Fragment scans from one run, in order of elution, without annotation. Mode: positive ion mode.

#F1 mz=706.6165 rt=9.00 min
133.086 3
177.114 2
255.232 57
256.236 9
269.246 23
270.251 5
283.178 3
283.263 100
284.266 14
285.266 3
419.241 3
703.506 5
704.528 3
706.614 5

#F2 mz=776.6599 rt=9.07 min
99.045 6
209.113 6
219.209 10
237.223 7
255.120 6
267.227 16
281.247 100
282.252 38
295.265 10
329.157 33
411.373 7
644.438 7
773.538 14
776.660 12

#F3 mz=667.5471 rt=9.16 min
233.074 2
255.120 2
255.234 2
256.233 2
283.262 3
284.274 2
285.269 2
311.293 3
367.248 2
385.197 3
385.235 4
401.227 2
665.466 2
667.549 100

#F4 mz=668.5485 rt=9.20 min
99.084 10
101.073 8
153.087 10
167.109 9
233.078 15
279.155 10
283.264 9
303.192 7
385.191 8
385.235 14
386.201 8
401.227 18
666.428 7
668.551 100

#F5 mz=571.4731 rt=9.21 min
81.070 4
119.086 3
121.104 2
133.103 2
135.123 2
151.078 3
213.161 2
261.147 25
262.150 3
275.164 2
393.351 2
411.364 100
412.366 30
413.365 5

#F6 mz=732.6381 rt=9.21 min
185.154 6
220.213 7
237.220 13
267.232 11
281.248 100
282.252 21
293.175 6
295.265 17
309.278 10
391.245 6
419.237 10
729.528 16
730.533 19
732.636 7

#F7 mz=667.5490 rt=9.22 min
87.045 6
109.065 7
133.084 10
153.092 8
183.102 12
233.074 7
269.250 8
284.266 9
331.226 7
385.235 10
664.483 11
665.501 11
665.570 9
667.551 100

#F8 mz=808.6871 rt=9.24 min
133.086 3
253.219 2
255.232 39
256.236 13
269.247 19
270.252 3
283.264 100
284.268 14
285.268 2
297.280 4
298.281 3
327.295 3
805.572 2
808.687 11

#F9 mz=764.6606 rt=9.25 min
101.072 7
253.215 8
255.231 9
257.226 7
269.249 29
270.249 12
283.263 100
284.269 22
297.280 13
298.287 7
428.301 8
761.551 17
762.555 10
764.656 7

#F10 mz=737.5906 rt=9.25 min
151.112 24
209.120 15
281.247 15
308.149 29
345.205 19
427.286 22
445.296 29
485.286 25
734.495 18
735.468 28
735.518 27
735.564 22
735.578 27
737.591 100

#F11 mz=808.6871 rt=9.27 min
117.090 6
191.105 3
255.232 40
256.235 12
269.248 32
270.250 7
283.263 100
284.269 25
285.270 6
297.277 6
311.291 3
805.567 4
806.592 5
808.688 15

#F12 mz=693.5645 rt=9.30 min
109.101 6
139.042 4
147.115 5
151.103 4
157.120 5
235.133 5
283.259 4
309.279 6
311.291 4
335.194 6
393.266 4
690.527 6
691.515 14
693.565 100

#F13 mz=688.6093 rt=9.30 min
281.248 78
282.252 21
295.266 21
297.274 11
309.280 100
310.285 30
377.229 16
401.229 54
402.234 46
403.243 14
685.435 15
685.504 25
686.447 22
686.505 28

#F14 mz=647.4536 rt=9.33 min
117.092 5
233.175 5
269.247 11
283.263 18
284.266 6
313.167 7
333.172 7
361.237 7
363.213 5
369.229 5
391.211 9
392.222 5
645.472 46
647.454 100

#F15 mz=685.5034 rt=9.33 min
151.110 10
281.247 38
309.276 17
310.283 10
317.170 8
359.030 16
399.214 12
400.225 8
401.231 100
402.234 33
682.566 24
683.488 12
683.574 14
685.503 54

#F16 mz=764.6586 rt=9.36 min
101.070 5
255.233 53
256.236 7
269.247 40
270.252 4
273.186 4
283.264 100
284.269 22
285.269 4
297.280 10
760.599 11
761.593 16
762.599 5
764.661 7

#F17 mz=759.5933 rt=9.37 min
117.091 2
167.105 3
203.124 3
233.171 2
255.230 4
269.245 2
283.263 10
411.366 3
445.256 3
756.582 3
757.370 2
757.565 8
758.019 3
759.596 100

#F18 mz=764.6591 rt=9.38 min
255.232 42
256.234 7
269.247 23
270.251 7
283.263 100
284.267 21
285.269 5
297.277 6
298.281 3
369.231 3
760.601 2
761.596 6
762.568 3
764.657 11

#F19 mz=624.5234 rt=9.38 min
125.058 10
151.111 10
153.091 12
167.106 19
169.087 7
183.102 12
195.103 28
213.110 11
259.168 8
277.182 12
295.190 7
317.172 7
622.031 18
624.525 100

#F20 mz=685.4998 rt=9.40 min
281.246 24
282.253 5
317.175 6
375.220 5
399.215 8
401.229 100
402.232 19
403.241 8
411.362 7
559.429 8
681.567 5
682.561 16
683.562 9
685.500 48

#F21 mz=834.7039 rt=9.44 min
87.043 5
89.059 4
111.118 6
135.116 4
213.176 5
227.126 4
281.247 100
282.252 12
295.263 12
309.277 7
764.572 6
831.596 8
832.609 10
834.700 11

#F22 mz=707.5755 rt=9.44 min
227.198 50
255.230 20
282.095 7
285.241 7
298.279 7
310.276 12
311.291 7
373.278 7
559.429 7
563.367 7
563.426 8
704.524 10
705.527 37
707.575 100

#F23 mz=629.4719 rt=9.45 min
253.215 14
283.262 36
315.155 17
317.171 100
318.175 32
319.185 8
319.221 7
323.263 6
345.203 11
375.249 16
559.435 17
626.500 18
627.469 11
629.472 34

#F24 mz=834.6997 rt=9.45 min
123.046 5
123.115 5
149.094 5
177.114 5
219.212 5
281.247 100
282.249 19
283.254 6
295.160 5
295.260 12
309.275 10
325.276 5
831.577 6
834.697 6

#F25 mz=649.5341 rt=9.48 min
124.089 5
141.068 4
151.110 5
329.149 5
347.217 4
361.236 13
362.237 9
646.449 5
646.507 6
646.918 4
647.347 4
647.483 26
647.552 10
649.536 100

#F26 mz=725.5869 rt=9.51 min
165.093 3
177.092 3
185.139 3
255.232 3
256.236 5
283.262 6
284.267 3
285.271 3
359.221 5
411.358 3
469.296 7
470.285 4
723.576 3
725.589 100

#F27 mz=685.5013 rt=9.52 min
151.115 5
153.089 5
239.126 6
283.262 4
311.295 6
317.171 5
399.218 5
401.228 100
402.232 25
403.245 24
682.569 28
683.493 6
683.565 14
685.500 44

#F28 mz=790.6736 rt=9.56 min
117.089 6
121.102 5
185.153 4
219.215 8
267.232 6
281.246 100
282.253 15
295.263 8
296.266 6
309.277 15
787.561 12
787.615 6
788.569 11
790.674 5

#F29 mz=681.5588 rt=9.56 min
153.091 11
207.139 9
247.125 13
283.257 11
305.249 10
373.198 9
399.217 20
401.236 11
443.345 11
495.259 10
551.327 10
611.457 10
679.550 14
681.563 100

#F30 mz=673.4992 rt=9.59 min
176.062 8
283.261 31
297.278 7
309.277 7
333.167 19
334.176 9
335.184 7
359.219 7
361.235 15
362.232 7
389.230 15
671.500 12
671.553 7
673.499 100

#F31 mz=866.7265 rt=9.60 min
127.117 5
255.233 18
269.245 20
270.242 6
283.263 100
284.266 18
285.269 6
297.279 10
311.298 16
312.290 6
521.400 4
611.398 4
864.656 5
866.722 15

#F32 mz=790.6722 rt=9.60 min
121.100 9
178.116 10
219.207 8
233.232 10
263.164 9
263.240 8
281.246 100
282.251 29
283.262 9
299.190 9
351.212 8
787.520 10
787.580 18
788.584 21

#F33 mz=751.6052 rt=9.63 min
87.045 4
135.117 4
175.147 4
281.248 5
309.279 6
310.280 8
311.286 5
353.151 4
469.297 5
747.572 7
749.013 5
749.578 8
749.626 7
751.606 100

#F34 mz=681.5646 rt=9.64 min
175.133 3
227.203 3
233.182 4
269.248 4
283.264 4
284.263 8
377.233 3
399.215 11
401.231 6
476.256 4
551.332 3
679.408 4
679.459 4
681.563 100

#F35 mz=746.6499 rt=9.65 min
161.133 11
165.091 11
177.109 10
281.248 100
282.253 16
295.264 33
296.263 15
309.279 73
310.284 19
403.250 12
743.558 14
743.632 10
744.542 16
746.649 13

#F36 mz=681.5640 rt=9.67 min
118.098 4
241.217 5
255.230 3
256.237 3
270.251 3
283.264 6
284.267 5
345.205 5
399.216 3
437.791 3
439.202 3
561.459 2
678.520 3
681.566 100

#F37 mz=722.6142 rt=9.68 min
191.152 5
227.200 22
233.173 5
241.215 12
249.146 6
255.232 100
256.236 16
283.264 18
284.268 6
296.157 6
411.351 6
719.537 11
720.556 10
722.611 8

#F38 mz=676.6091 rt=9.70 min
109.106 3
227.202 3
255.233 53
256.233 11
269.248 23
270.251 9
283.263 100
284.267 10
297.276 7
333.171 5
389.225 4
673.502 14
674.506 12
676.609 4

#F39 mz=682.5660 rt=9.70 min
117.091 7
151.110 8
152.115 7
165.132 7
167.109 9
175.131 6
227.203 7
255.232 22
291.216 11
319.227 7
345.202 12
607.389 7
679.547 11
682.566 100

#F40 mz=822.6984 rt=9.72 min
89.060 3
177.111 3
233.172 4
255.230 10
269.245 28
270.249 7
283.262 100
284.265 18
285.275 4
297.280 3
307.265 3
311.293 9
312.300 4
822.698 13

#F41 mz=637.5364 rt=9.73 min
145.101 7
237.104 9
241.216 15
255.229 9
256.235 8
277.183 6
283.259 12
284.266 6
309.281 9
311.291 8
634.539 14
635.386 6
635.517 8
637.535 100

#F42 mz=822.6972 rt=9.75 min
239.230 3
241.250 3
255.231 13
269.245 25
270.249 7
281.244 4
283.262 100
284.265 19
297.279 5
311.291 11
312.292 5
569.334 3
820.724 3
822.700 9

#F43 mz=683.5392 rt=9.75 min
87.045 10
175.131 11
177.091 10
207.134 12
233.177 9
263.160 10
345.193 9
371.240 14
389.245 10
401.224 14
403.241 9
563.375 12
681.553 16
683.540 100

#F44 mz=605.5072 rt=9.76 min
123.044 9
123.116 8
125.090 9
193.084 9
235.130 7
266.267 7
267.232 9
291.196 10
359.188 7
379.210 8
445.345 7
573.228 8
603.405 9
605.505 100

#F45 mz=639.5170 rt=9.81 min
183.137 3
209.078 4
233.068 3
251.086 3
256.237 8
283.265 6
291.153 3
301.137 4
331.213 3
466.286 3
559.969 3
637.539 63
637.836 3
639.517 100

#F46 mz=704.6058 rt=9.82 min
185.154 7
219.209 8
237.220 5
253.217 7
254.218 5
267.233 11
281.249 100
282.252 18
283.259 5
295.262 9
309.279 8
377.230 7
391.248 9
702.542 4

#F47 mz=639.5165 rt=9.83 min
197.048 4
197.131 5
199.088 5
279.124 5
283.261 4
299.254 5
302.144 5
311.293 6
315.151 5
325.171 7
327.191 6
343.223 5
637.539 100
639.522 76

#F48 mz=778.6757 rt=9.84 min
117.092 5
177.112 5
227.202 5
255.233 56
256.235 8
269.248 36
270.250 10
283.265 100
284.269 31
297.280 7
298.283 4
311.296 7
775.572 5
778.679 8

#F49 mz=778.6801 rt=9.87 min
117.092 3
133.085 4
227.200 4
233.171 4
255.233 26
256.236 6
269.248 26
270.255 5
283.264 100
284.267 17
285.270 3
297.282 6
311.295 8
778.676 7

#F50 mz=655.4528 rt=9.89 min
139.111 12
141.093 10
167.108 10
195.103 28
281.250 11
309.279 11
313.148 10
315.157 15
317.175 100
318.173 9
436.339 9
587.465 14
652.559 14
653.533 72

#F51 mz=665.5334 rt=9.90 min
125.131 4
127.117 2
151.111 3
159.140 3
181.120 2
194.160 2
282.250 3
293.174 4
309.282 5
311.291 4
551.319 2
663.286 2
663.551 16
665.533 100

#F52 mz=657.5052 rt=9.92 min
253.218 13
281.246 88
309.279 37
310.293 19
315.154 15
317.172 100
318.176 18
335.189 15
345.204 14
347.220 20
654.539 16
655.488 20
655.536 25
657.501 22

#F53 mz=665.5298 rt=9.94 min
87.068 9
149.097 9
151.113 14
179.143 8
237.110 8
259.141 8
283.262 8
319.235 10
398.216 8
657.434 9
662.534 9
663.363 9
663.550 100
665.532 84

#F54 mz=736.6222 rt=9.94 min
123.939 6
227.199 18
255.230 100
256.236 14
269.246 29
270.250 11
283.263 22
284.263 8
297.278 9
670.468 6
706.805 6
733.561 9
734.559 11
736.621 8

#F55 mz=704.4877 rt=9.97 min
90.976 16
110.096 6
158.963 22
162.937 5
175.135 9
219.065 5
226.951 100
227.955 10
244.156 8
294.938 5
312.116 6
362.924 21
367.204 6
430.913 9

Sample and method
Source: Homo sapiens
Acquired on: maXis
Preparation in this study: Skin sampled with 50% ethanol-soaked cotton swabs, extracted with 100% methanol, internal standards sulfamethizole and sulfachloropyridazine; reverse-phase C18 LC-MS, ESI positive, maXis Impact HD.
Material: face skin swab
Extract: methanol 100%
Clinical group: transplant recipients, chronic illness
Time: lab visit
Method: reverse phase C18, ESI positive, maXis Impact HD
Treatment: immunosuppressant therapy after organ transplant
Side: Right
Project: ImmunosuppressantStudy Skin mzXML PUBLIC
